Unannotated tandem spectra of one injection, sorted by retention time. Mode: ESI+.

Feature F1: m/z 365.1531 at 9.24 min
320.864:83
305.166:100
243.101:91
192.944:96

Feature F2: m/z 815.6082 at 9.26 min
814.097:13
813.599:30
813.333:2
813.096:90
812.596:100
812.092:63
811.623:6
804.091:2
561.403:2
543.379:3
487.326:2
429.277:5
428.299:2
387.266:2
369.267:2
272.194:3
233.175:2
231.196:3
185.138:2
174.159:4
173.153:12
117.092:6
115.112:5
115.075:3

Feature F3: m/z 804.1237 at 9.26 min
802.606:49
802.104:52
801.604:100
801.104:100
744.046:14
593.906:14
475.348:13
465.345:18
414.811:13
356.786:15
309.191:14
300.044:13
299.748:14
298.737:20
291.223:13
289.235:26
272.201:14
269.721:42
250.220:16
243.176:22
241.202:14
233.176:31
231.196:36
175.135:13
173.152:62
117.091:42
115.110:22
97.101:16

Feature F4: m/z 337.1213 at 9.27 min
234.000:100

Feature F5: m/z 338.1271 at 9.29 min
336.225:50
191.010:100

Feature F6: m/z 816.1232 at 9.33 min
814.571:100
814.098:15
813.602:33
813.100:67
812.951:2
812.832:3
812.597:88
812.412:3
812.093:69
811.608:3
735.510:2
545.382:3
445.321:2
388.285:2
371.239:2
369.260:3
311.219:3
301.714:2
301.217:2
289.238:3
272.196:4
243.176:3
233.180:2
185.135:3
174.158:6
173.154:5
117.091:2
115.111:5

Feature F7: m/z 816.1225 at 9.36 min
814.572:100
814.444:3
814.103:16
813.595:41
813.097:71
812.595:88
812.093:55
811.938:3
811.889:2
796.539:4
717.516:2
545.370:2
488.321:3
429.279:4
428.309:2
371.238:3
365.138:4
342.271:2
313.198:3
243.172:2
231.195:3
185.132:4
174.158:3
173.153:12
116.112:3
115.111:7

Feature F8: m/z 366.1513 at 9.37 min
243.099:88
228.879:92
179.098:100

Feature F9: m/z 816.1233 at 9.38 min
814.569:83
814.097:13
813.597:43
813.485:4
813.230:4
813.095:73
812.901:2
812.595:100
812.092:53
808.223:2
759.584:2
675.486:2
619.433:2
479.009:2
446.842:2
429.274:2
387.270:2
289.232:3
284.821:2
272.190:2
267.094:2
234.186:3
231.199:5
174.159:3
173.154:13
115.112:6

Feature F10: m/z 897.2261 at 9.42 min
895.674:36
895.571:23
895.000:33
894.628:36
893.169:23
876.109:25
816.062:47
815.567:47
815.077:53
814.571:42
813.710:36
813.102:25
812.593:69
603.392:23
560.771:25
444.828:32
333.243:23
329.190:26
306.231:26
291.211:28
289.234:23
273.163:23
249.212:28
233.175:38
173.156:100
137.013:23
117.093:23
115.077:25

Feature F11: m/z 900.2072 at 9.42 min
898.679:12
898.177:10
897.686:45
897.181:100
896.680:57
895.968:8
815.076:15
814.578:8
602.968:8
521.866:8
519.358:11
446.318:8
369.783:9
362.910:10
357.289:10
289.234:8
234.168:8
233.176:8
232.202:8
231.197:12
231.168:8
212.172:8
175.131:18
173.154:26
141.109:8
117.091:17
115.112:12
115.073:8

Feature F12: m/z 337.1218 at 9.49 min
335.194:74
219.099:78
198.961:100
158.901:89
107.960:85

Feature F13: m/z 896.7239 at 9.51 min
893.657:22
889.153:23
888.677:21
816.074:21
815.081:50
814.581:23
813.092:21
812.072:19
585.077:21
465.345:26
429.277:30
427.283:19
407.299:23
369.262:34
347.273:21
292.217:19
291.212:19
270.242:21
243.182:19
233.175:100
231.196:32
214.166:22
175.135:40
174.155:20
173.153:53
137.104:24
117.092:92
115.110:63

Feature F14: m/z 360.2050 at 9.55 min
208.915:9
190.902:10
164.084:11
163.075:100
163.048:9
107.964:23
106.039:17
105.032:23

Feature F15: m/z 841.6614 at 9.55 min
840.135:36
840.049:20
839.643:36
839.135:71
838.847:7
838.639:100
837.984:8
713.569:7
670.763:8
660.835:7
554.324:7
532.854:7
530.759:8
518.822:8
387.268:8
376.252:8
365.132:10
349.269:7
270.219:9
251.184:7
233.176:11
208.917:7
199.135:8
175.138:7
174.159:7
173.154:7
117.090:12
115.110:14

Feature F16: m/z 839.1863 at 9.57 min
837.312:24
833.491:24
793.606:22
785.243:24
783.879:27
769.611:22
691.756:22
607.745:27
496.811:23
482.372:36
347.277:38
309.936:22
308.237:26
301.213:26
243.945:26
233.175:39
232.181:24
175.135:35
174.160:38
173.153:84
165.164:23
123.941:21
118.092:23
116.114:22
115.109:100
115.078:24
101.098:23
99.080:25

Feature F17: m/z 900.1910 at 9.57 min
898.681:23
898.593:10
898.436:8
898.184:48
897.676:63
897.179:100
896.805:9
896.672:75
731.551:8
586.818:8
562.801:10
543.383:13
498.022:8
453.803:8
427.292:16
349.317:8
301.202:8
243.169:8
233.171:15
232.201:13
231.197:17
176.139:10
175.134:12
173.154:21
135.095:8
117.090:10
115.109:16
101.094:9

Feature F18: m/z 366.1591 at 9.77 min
197.970:100
129.982:67

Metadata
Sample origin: Homo sapiens
Instrument: maXis
Study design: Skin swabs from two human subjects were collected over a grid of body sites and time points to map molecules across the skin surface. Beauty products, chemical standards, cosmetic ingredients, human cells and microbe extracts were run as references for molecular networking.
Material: skin swab
Data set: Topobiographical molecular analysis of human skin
